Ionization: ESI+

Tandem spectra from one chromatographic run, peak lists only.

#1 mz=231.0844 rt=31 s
dominant at m/z 231.0861.
minor at m/z 215.0906, 213.0745, 213.0334, 209.0132, 198.1144, 194.1672, 194.0384, 174.0690, 173.8071, 169.0758, 168.0289, 166.9968, 161.0450, 160.0479, 158.9623, 158.0916, 146.0632, 145.0583, 141.0912, 132.1047, 131.0475, 123.0563, 113.0968, 106.0720, 102.0520, 101.0726, 100.0714.

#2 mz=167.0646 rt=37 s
dominant at m/z 120.0795.
intermediate at m/z 167.0676, 84.9591.
minor at m/z 165.0174, 157.0344, 151.0520, 149.0686, 143.9967, 137.0214, 131.0489, 125.1014, 125.0865, 125.0196, 122.1104, 121.0900, 121.0662, 121.0217, 107.0841, 102.9678, 97.0270, 93.0692, 88.0245, 87.0412.

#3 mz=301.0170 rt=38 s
dominant at m/z 221.0604.
intermediate at m/z 186.0902.
minor at m/z 299.0899, 283.0871, 230.0691, 223.0577, 222.0580, 220.0505, 219.0460, 210.1355, 205.0393, 204.0308, 198.0543, 187.0942, 185.0801, 184.0772, 181.0492, 177.0473, 170.0675, 169.0626, 167.0723, 159.0664, 150.0266, 125.0760, 123.0405, 116.0684, 108.0696, 107.0598.

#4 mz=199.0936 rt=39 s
dominant at m/z 199.0931.
intermediate at m/z 181.0829, 155.0746, 99.0401.
minor at m/z 193.0041, 188.0493, 176.0118, 163.1108, 163.0738, 159.0734, 156.0615, 154.0924, 152.0975, 152.0639, 139.0785, 138.0172, 137.0608, 134.0622, 132.0791, 126.0886, 121.0638, 120.0790, 120.0075, 115.0341, 111.0787, 97.0286, 96.0439, 86.0605.

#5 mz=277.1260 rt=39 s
dominant at m/z 277.1235.
intermediate at m/z 259.1168.
minor at m/z 260.1437, 260.0930, 259.0546, 258.1708, 237.1370, 237.0839, 230.0617, 214.1416, 192.0487, 191.0754, 184.1298, 168.0998, 168.0676, 167.1121, 167.0747, 156.1329, 153.0514, 150.0625, 139.1126, 130.0635, 128.0788, 123.0428, 115.0527, 111.0261, 97.0640, 86.0973.

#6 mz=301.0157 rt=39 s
dominant at m/z 221.0600.
intermediate at m/z 301.0154, 223.0553, 222.0620, 186.0900.
minor at m/z 299.1621, 299.1126, 283.0906, 281.1187, 265.1304, 224.0541, 220.0552, 219.0438, 206.0273, 204.0332, 187.0952, 185.0811, 184.0707, 170.0719, 169.0638, 168.0601, 159.0751, 158.0747, 157.0710, 140.0837, 134.0714, 116.0684, 108.0686.

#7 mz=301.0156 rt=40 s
dominant at m/z 221.0588.
intermediate at m/z 301.0158, 223.0561, 186.0889, 185.0813.
minor at m/z 299.1045, 283.1471, 248.1089, 224.0441, 222.0628, 219.0443, 206.0313, 205.0345, 204.0314, 202.0870, 191.0764, 187.0932, 184.0735, 169.0619, 168.0575, 107.0591.

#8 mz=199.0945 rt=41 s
dominant at m/z 199.0950.
minor at m/z 193.0004, 184.0984, 181.0850, 181.0493, 171.1008, 166.0850, 166.0097, 164.0819, 163.0843, 160.0096, 157.0426, 157.0197, 155.0693, 154.0996, 152.0666, 143.0571, 141.0560, 139.0676, 138.0535, 135.0641, 134.0327, 121.0672, 112.0735, 99.0454, 95.0864, 85.0687, 81.0685.

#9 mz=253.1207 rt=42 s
dominant at m/z 253.1203.
intermediate at m/z 235.1087, 121.0398.
minor at m/z 236.1119, 234.0901, 225.1296, 223.0465, 217.0957, 207.0651, 206.0799, 200.9701, 194.0814, 187.0643, 181.1400, 167.0713, 166.0938, 162.0879, 149.0176, 147.0429, 141.0612, 137.1068, 133.0850, 131.0529, 122.0952, 111.9741, 99.0435, 97.0575, 93.0424.

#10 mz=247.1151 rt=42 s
dominant at m/z 247.1158, 215.0919.
intermediate at m/z 228.1295.
minor at m/z 240.9893, 233.0582, 231.0823, 229.1481, 229.0709, 228.1706, 228.0848, 216.0943, 203.0737, 201.1264, 195.0620, 189.1093, 167.0872, 167.0462, 166.0861, 151.0202, 148.0625, 146.0692, 146.0506, 135.0230, 114.0944, 111.0822, 99.0436, 98.0613, 85.0280.

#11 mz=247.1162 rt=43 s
dominant at m/z 247.1129, 215.0878.
minor at m/z 229.1198, 228.1571, 228.0896, 216.0893, 213.1078, 207.9711, 207.0830, 203.0438, 190.9581, 188.0816, 186.0816, 184.1235, 173.0753, 168.0625, 143.0394, 141.0494, 137.0558, 133.0604, 132.0986, 132.0490, 130.0510, 128.0783, 113.0938, 112.9907, 97.0643, 97.0518.

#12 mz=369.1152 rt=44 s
dominant at m/z 369.1165.
minor at m/z 349.1025, 329.0249, 319.0370, 316.2289, 308.1094, 302.1057, 281.0746, 247.1044, 243.9853, 241.1331, 240.0601, 237.0697, 233.0883, 231.1251, 228.0493, 225.0722, 210.0664, 207.1008, 207.0534, 206.0792, 206.0467, 198.0900, 169.0674, 149.0774, 143.0092, 136.0059, 101.0603.

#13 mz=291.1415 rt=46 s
dominant at m/z 291.1420, 157.0831.
minor at m/z 289.1018, 274.1295, 265.0078, 255.1347, 248.0440, 221.1099, 211.0496, 205.1186, 203.0831, 200.9996, 186.0785, 183.0839, 182.0480, 181.0889, 172.9883, 169.0845, 166.0584, 165.0761, 165.0558, 158.0894, 157.0446, 146.0382, 135.0382, 132.1029, 128.0353, 116.0740.

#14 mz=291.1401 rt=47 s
dominant at m/z 291.1435, 157.0845.
minor at m/z 289.1706, 274.1682, 260.0586, 243.0325, 239.1606, 229.0476, 227.0677, 219.0403, 213.1177, 204.0855, 196.0571, 195.0614, 175.1123, 169.0927, 158.0811, 147.0912, 140.0426, 139.0380, 134.0989, 130.0882, 127.0720, 123.0472, 119.0874, 113.0561, 108.0444, 96.0484.

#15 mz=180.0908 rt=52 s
dominant at m/z 171.0854.
intermediate at m/z 180.0909.
minor at m/z 177.0398, 173.0513, 168.0937, 163.1243, 162.0793, 157.0917, 155.0377, 153.0238, 152.0831, 151.0926, 149.0553, 144.0616, 141.0211, 139.0709, 136.0790, 134.0703, 130.0495, 127.0491, 125.0572, 118.0462, 110.0364, 107.0871, 95.0906, 93.0702, 92.9929.

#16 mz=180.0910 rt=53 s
dominant at m/z 180.0902, 171.0846.
minor at m/z 178.0703, 174.0550, 165.0607, 164.1064, 164.0747, 155.0396, 151.0667, 151.0366, 147.0414, 144.1083, 143.1046, 136.0760, 135.0542, 133.1012, 133.0260, 126.1021, 124.0477, 122.0572, 121.0647, 113.0352, 109.0520, 109.0338, 108.0825, 107.0866, 105.0670, 95.0860.

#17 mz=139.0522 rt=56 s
dominant at m/z 139.0529.
intermediate at m/z 126.0469, 118.0449.
minor at m/z 132.9730, 128.0339, 122.0401, 121.0281, 120.0848, 120.0260, 97.0629, 94.0744, 93.0337, 91.0196, 82.0236.

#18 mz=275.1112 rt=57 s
dominant at m/z 275.1109.
minor at m/z 273.1926, 256.1189, 246.1156, 241.1491, 223.1407, 217.1017, 203.0815, 200.0650, 194.0719, 189.0127, 180.0725, 163.0740, 159.0928, 158.0960, 153.0737, 152.1325, 152.0456, 148.9882, 148.0388, 141.0868, 126.0601, 124.0739, 121.0660, 109.1017, 105.0524, 97.0272, 83.0413.

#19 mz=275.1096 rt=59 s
dominant at m/z 275.1113.
minor at m/z 259.1062, 257.1013, 255.9968, 240.1653, 239.0871, 222.1569, 218.1125, 218.0910, 217.1053, 215.1230, 215.0230, 207.0488, 205.0870, 202.0816, 198.1325, 195.0733, 193.0852, 190.9989, 190.9645, 176.1028, 162.0603, 156.0625, 140.9843, 139.0384, 136.0696, 132.1014, 104.9989.

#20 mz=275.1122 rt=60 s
dominant at m/z 275.1105.
minor at m/z 263.1472, 258.1674, 239.0943, 231.0133, 229.0623, 221.0793, 217.1034, 209.0076, 203.1410, 195.0357, 184.1122, 183.0851, 181.0820, 181.0495, 176.1018, 175.1171, 172.0709, 171.0781, 161.0830, 149.0545, 148.1185, 141.0956, 139.0837, 125.0960, 118.0832, 115.0858, 87.0985.

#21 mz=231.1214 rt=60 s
dominant at m/z 231.1188.
minor at m/z 229.0880, 228.9764, 220.0328, 215.0513, 213.0714, 212.1158, 203.0611, 194.2510, 194.0954, 185.0288, 182.9969, 179.1012, 176.1168, 172.0643, 169.0424, 166.0108, 162.0792, 157.0219, 148.0454, 131.0269, 129.0761, 127.0319, 123.0786, 120.0784, 116.0695, 112.9823, 84.0430.

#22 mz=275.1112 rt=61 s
dominant at m/z 275.1117.
minor at m/z 263.0970, 259.1060, 257.1070, 256.1937, 241.1394, 240.1631, 239.0874, 238.8881, 231.0890, 228.1583, 226.9280, 217.1054, 214.9918, 213.0849, 203.0880, 202.0473, 189.0410, 182.0908, 178.9983, 174.0582, 153.0500, 144.0514, 136.0612, 130.0507, 128.1244, 125.0365, 113.0353.

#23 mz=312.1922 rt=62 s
dominant at m/z 312.1900.
intermediate at m/z 310.1401, 157.0888, 152.0697.
minor at m/z 295.0782, 271.0784, 266.1793, 251.1039, 232.0510, 225.0689, 223.1084, 214.0827, 212.0750, 203.0518, 192.9992, 183.1058, 161.0645, 159.0493, 156.0757, 153.0552, 141.0474, 140.0462, 134.1011, 125.0875, 117.0554, 96.0508, 95.0631, 84.9604.

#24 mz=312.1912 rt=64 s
dominant at m/z 312.1929.
intermediate at m/z 266.1835.
minor at m/z 262.0449, 252.1769, 252.0531, 251.1699, 248.1626, 247.0517, 245.0591, 235.0443, 212.1335, 207.0284, 181.0447, 178.0530, 169.0826, 167.0713, 163.0910, 156.1030, 156.0751, 151.0433, 148.0625, 145.0775, 140.0406, 130.0903, 117.0669, 114.0803, 112.0838, 103.0288.

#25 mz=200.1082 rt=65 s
dominant at m/z 200.1080.
intermediate at m/z 181.0858.
minor at m/z 182.0432, 176.0035, 170.0789, 167.0983, 163.0777, 161.0417, 155.0905, 153.0939, 149.0550, 140.0479, 139.0426, 137.0974, 135.0790, 128.9510, 128.0295, 127.0340, 123.0405, 113.0975, 113.0624, 111.0810, 107.0492, 95.0418, 84.0808.

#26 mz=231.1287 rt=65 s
dominant at m/z 215.0914, 213.1125, 211.0954, 203.0870, 198.0474, 190.1331, 177.0513, 169.1120, 169.0840, 168.0369, 167.9956, 152.1288, 132.1043, 131.0702, 127.0424, 125.0993, 124.0370, 95.0612, 95.0449, 86.0912.
intermediate at m/z 214.1417, 205.1364, 182.1051, 165.0089, 146.0582, 106.9720.

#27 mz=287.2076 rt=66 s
dominant at m/z 287.2072.
intermediate at m/z 182.1549.
minor at m/z 272.0678, 268.0330, 246.0746, 243.0812, 237.0019, 228.1620, 228.0624, 226.0469, 214.0747, 211.1007, 204.0633, 200.1042, 173.0139, 166.0593, 162.0940, 156.0606, 152.0794, 149.0579, 136.0625, 135.0408, 133.0963, 130.0986, 129.0476, 126.0505, 116.0772, 114.1003.

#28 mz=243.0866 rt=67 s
dominant at m/z 243.0883, 181.0493, 155.0690.
intermediate at m/z 225.0774, 197.0839, 140.0484.
minor at m/z 227.1300, 226.0713, 221.0757, 208.0877, 208.0700, 207.0647, 195.0659, 194.0536, 193.0496, 182.0562, 180.0423, 173.0798, 171.0647, 165.0582, 164.0413, 159.0655, 156.0780, 150.1138, 137.0685, 125.0249, 123.0447, 108.0223.

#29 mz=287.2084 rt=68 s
dominant at m/z 287.2059.
minor at m/z 271.1850, 269.1103, 252.1539, 243.0486, 233.0587, 230.1262, 228.1560, 223.0989, 198.0526, 198.0262, 197.0492, 182.1524, 179.0905, 176.0835, 175.0850, 165.0560, 165.0038, 151.0760, 137.0573, 131.0811, 130.1036, 129.0511, 122.0949, 116.0691, 115.0860, 114.1010, 98.0920.

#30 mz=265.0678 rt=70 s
dominant at m/z 265.0696.
minor at m/z 263.2355, 263.1430, 249.1453, 247.1499, 247.0690, 246.0117, 238.0488, 235.0856, 226.0218, 209.0707, 204.0606, 202.1230, 201.1064, 198.0751, 197.0744, 181.0136, 172.9557, 164.0588, 161.0545, 160.0607, 137.0563, 136.1564, 131.0510, 122.0990, 121.0289, 95.0855, 86.0953.

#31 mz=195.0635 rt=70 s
dominant at m/z 195.0647.
minor at m/z 187.0767, 180.0319, 179.0190, 178.0808, 159.1139, 155.0179, 153.0938, 152.0744, 151.1224, 151.0705, 137.0708, 135.0460, 134.0978, 133.0742, 130.0640, 116.9646, 115.0498, 109.0278, 97.9908, 95.0795.

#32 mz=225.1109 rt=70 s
dominant at m/z 225.1080.
minor at m/z 223.0873, 209.0965, 209.0633, 208.0923, 207.1240, 207.0610, 205.0580, 197.0840, 196.1638, 193.0496, 179.1066, 179.0750, 176.1111, 170.0600, 164.0696, 151.1103, 151.0694, 147.1036, 139.1091, 134.0920, 121.0882, 119.0765, 113.0542, 111.0787, 107.0875, 99.0459, 85.0482.

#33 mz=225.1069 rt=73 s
dominant at m/z 225.1081.
minor at m/z 221.0337, 208.0612, 207.1101, 207.0601, 206.0920, 196.0671, 181.0399, 180.0356, 172.0979, 171.1155, 167.0364, 166.0632, 162.0672, 161.1057, 149.0876, 134.0922, 134.0309, 132.0729, 129.0981, 123.0842, 121.0660, 119.0844, 114.0630, 111.0416, 107.0863, 95.0535, 90.0485.

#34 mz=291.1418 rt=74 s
dominant at m/z 291.1391.
intermediate at m/z 259.1129, 233.0885.
minor at m/z 289.1331, 273.1142, 260.1081, 257.1386, 245.1514, 245.0553, 234.0948, 227.0191, 221.1138, 218.0676, 214.0920, 206.0913, 205.0968, 200.0532, 189.0670, 188.0916, 173.1124, 166.0569, 166.0151, 160.0973, 153.0923, 125.0694, 124.9971, 99.0560, 85.0249.

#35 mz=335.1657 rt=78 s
dominant at m/z 335.1693.
intermediate at m/z 273.1253.
minor at m/z 333.1386, 316.0572, 308.1037, 301.1079, 274.1191, 266.0305, 263.0586, 249.0903, 241.0880, 233.1793, 228.0991, 223.0929, 218.1054, 211.0075, 206.1269, 197.0997, 193.0564, 192.0539, 181.0845, 169.0487, 156.0794, 151.0994, 137.0603, 123.1127, 110.0774, 95.0849.

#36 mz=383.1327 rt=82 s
dominant at m/z 383.1278.
intermediate at m/z 225.1041, 223.0956, 221.0850, 183.0966.
minor at m/z 381.1561, 365.2186, 365.1055, 305.0959, 304.1273, 266.9490, 255.1249, 227.0887, 226.1057, 225.1278, 224.0892, 221.1187, 215.0634, 206.1325, 201.0935, 201.0164, 195.0607, 194.0971, 191.1004, 173.0133, 153.0652, 145.0490, 79.0540.

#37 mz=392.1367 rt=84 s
dominant at m/z 303.0865.
intermediate at m/z 309.1766, 304.0921, 151.0396, 147.0422.
minor at m/z 363.0850, 355.1944, 348.1236, 331.0724, 316.0570, 261.1386, 249.0646, 230.0739, 225.1558, 223.0953, 222.0837, 216.0623, 193.0833, 187.1207, 181.0445, 171.0435, 166.0556, 163.0667, 144.1043, 139.0411, 133.0620, 123.0397, 119.0500.

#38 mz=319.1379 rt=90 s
dominant at m/z 319.1367.
intermediate at m/z 317.1218, 303.1389.
minor at m/z 317.2091, 293.1384, 266.1981, 262.1313, 259.0710, 257.1045, 244.9785, 239.1312, 228.1831, 217.0775, 210.0363, 200.0940, 198.1158, 196.1388, 180.9144, 176.0550, 165.1200, 156.1035, 149.0577, 142.0537, 136.9305, 130.0786, 128.0722, 112.0798, 89.0495.

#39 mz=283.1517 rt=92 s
dominant at m/z 283.1522.
minor at m/z 281.1418, 266.1318, 266.1104, 265.1442, 265.1057, 264.1609, 264.0498, 261.0779, 255.0998, 252.1291, 227.9415, 223.0975, 205.1085, 190.0562, 164.0448, 163.1197, 157.0858, 151.0793, 150.0602, 149.0951, 147.0911, 139.0494, 136.1028, 128.9835, 124.0741, 112.0350, 103.0770.

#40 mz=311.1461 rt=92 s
dominant at m/z 266.1901, 116.0711.
intermediate at m/z 291.1340, 289.1021, 257.1270, 248.1743, 238.1658, 238.0461, 226.0997, 214.0835, 206.8908, 201.0908, 195.1199, 192.0596, 184.0995, 177.0975, 177.0505, 151.0995, 148.0752, 139.0549, 126.0962, 123.0435, 122.0580, 115.0492, 105.0736, 89.0572, 84.0804, 79.0522.

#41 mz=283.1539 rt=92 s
dominant at m/z 283.1512.
minor at m/z 281.1391, 267.1458, 266.0735, 265.1445, 263.0571, 260.0583, 238.0638, 233.0883, 228.0883, 227.0632, 225.1095, 225.0722, 223.1035, 220.0855, 209.1173, 208.0399, 198.0336, 193.0933, 193.0131, 180.0977, 164.0612, 159.0255, 149.0262, 147.0940, 124.0392, 121.0635, 97.0277.

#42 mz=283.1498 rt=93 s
dominant at m/z 283.1525.
minor at m/z 281.1383, 281.1162, 265.1303, 264.1601, 249.1415, 246.0892, 235.1460, 223.0936, 223.0558, 220.9979, 207.1007, 205.0370, 193.0428, 191.0298, 189.0179, 185.1797, 183.0972, 177.0941, 169.0808, 166.0819, 163.0426, 154.0624, 151.0922, 147.1131, 123.9454, 111.0422, 109.0281.

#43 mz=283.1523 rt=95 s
dominant at m/z 283.1516.
minor at m/z 267.1465, 266.1345, 265.1595, 264.1405, 250.0359, 249.1353, 236.0992, 232.0435, 223.2296, 222.1192, 213.0417, 207.0348, 201.0549, 193.0459, 153.0517, 137.0887, 137.0592, 136.1159, 136.0767, 136.0596, 134.1058, 133.0888, 131.0708, 130.0465, 121.0613, 102.0461, 99.0392.

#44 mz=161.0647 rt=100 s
dominant at m/z 161.0644.
minor at m/z 149.0093, 148.0589, 147.0540, 143.0670, 139.9839, 139.0508, 138.0451, 129.0389, 128.9852, 126.0424, 119.0092, 100.9889, 97.1031, 84.0766.

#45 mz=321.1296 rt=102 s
dominant at m/z 319.1361.
intermediate at m/z 321.1314.
minor at m/z 303.2500, 303.1358, 289.1265, 284.1445, 275.1380, 265.1844, 261.1351, 260.0822, 258.0953, 251.0810, 242.0823, 238.2114, 230.0827, 220.0691, 207.1039, 207.0257, 201.1255, 187.0480, 181.0408, 167.0761, 161.0672, 150.0972, 141.0502, 137.0589, 113.0322, 94.0348.

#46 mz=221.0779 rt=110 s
dominant at m/z 221.0775.
intermediate at m/z 175.1117.
minor at m/z 211.0530, 210.0662, 204.1343, 202.1397, 201.0725, 198.0374, 189.0559, 185.1137, 185.0886, 176.1095, 173.0449, 167.0385, 163.1098, 161.0630, 151.1326, 136.1164, 135.0516, 133.0754, 133.0454, 131.9970, 128.9851, 124.9887, 121.1017, 115.0738, 115.0499, 93.0693.

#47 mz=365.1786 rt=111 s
dominant at m/z 365.1770, 347.1696.
intermediate at m/z 324.2022, 185.0792.
minor at m/z 363.2193, 363.1620, 349.2025, 348.1722, 330.1129, 325.2040, 285.1239, 285.0806, 243.0130, 233.0622, 219.0434, 202.0480, 193.0878, 192.0913, 190.1180, 190.0133, 153.0638, 149.0668, 148.0949, 145.1053, 133.0858, 131.0688, 128.0656, 121.0394.

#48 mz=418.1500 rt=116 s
dominant at m/z 303.0862.
intermediate at m/z 151.0402.
minor at m/z 416.0979, 377.1900, 324.0359, 304.0918, 303.0367, 259.1625, 243.0725, 239.0931, 235.1101, 235.0845, 227.0275, 217.0779, 207.0610, 198.1200, 194.0827, 193.0510, 186.0379, 181.0472, 163.0410, 159.0782, 153.0585, 152.0474, 147.0448, 133.0749, 123.0491, 116.0676.

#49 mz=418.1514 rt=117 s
dominant at m/z 303.0836.
intermediate at m/z 116.0709.
minor at m/z 418.1525, 416.2373, 416.1460, 413.1973, 357.0985, 352.1131, 304.0941, 253.1152, 251.1260, 246.0809, 221.0872, 221.0404, 220.0682, 219.0647, 205.1099, 201.0740, 191.0703, 185.1307, 181.0493, 167.0667, 165.0551, 151.0406, 147.0450, 145.0511, 136.0533, 91.0586.

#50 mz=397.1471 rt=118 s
dominant at m/z 397.1498, 167.0692.
intermediate at m/z 345.1336, 209.0814.
minor at m/z 395.2511, 395.1814, 390.1219, 378.1494, 377.1746, 367.1484, 353.1783, 337.1724, 333.1302, 315.0909, 283.0938, 282.1723, 272.0827, 235.0906, 234.0899, 219.1160, 217.1421, 212.9106, 211.0922, 185.0802, 184.0731, 177.1057, 168.0774, 136.0808.

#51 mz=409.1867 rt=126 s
dominant at m/z 409.1880.
intermediate at m/z 391.1912, 368.2284.
minor at m/z 407.2431, 407.1760, 392.1946, 388.2481, 375.1335, 369.2269, 335.1494, 328.2132, 325.6534, 323.1942, 261.0683, 251.0794, 243.1111, 238.1018, 227.0570, 226.1535, 225.1253, 223.0976, 217.1382, 203.0547, 193.0861, 139.1189, 123.0450, 93.9493, 89.0603.
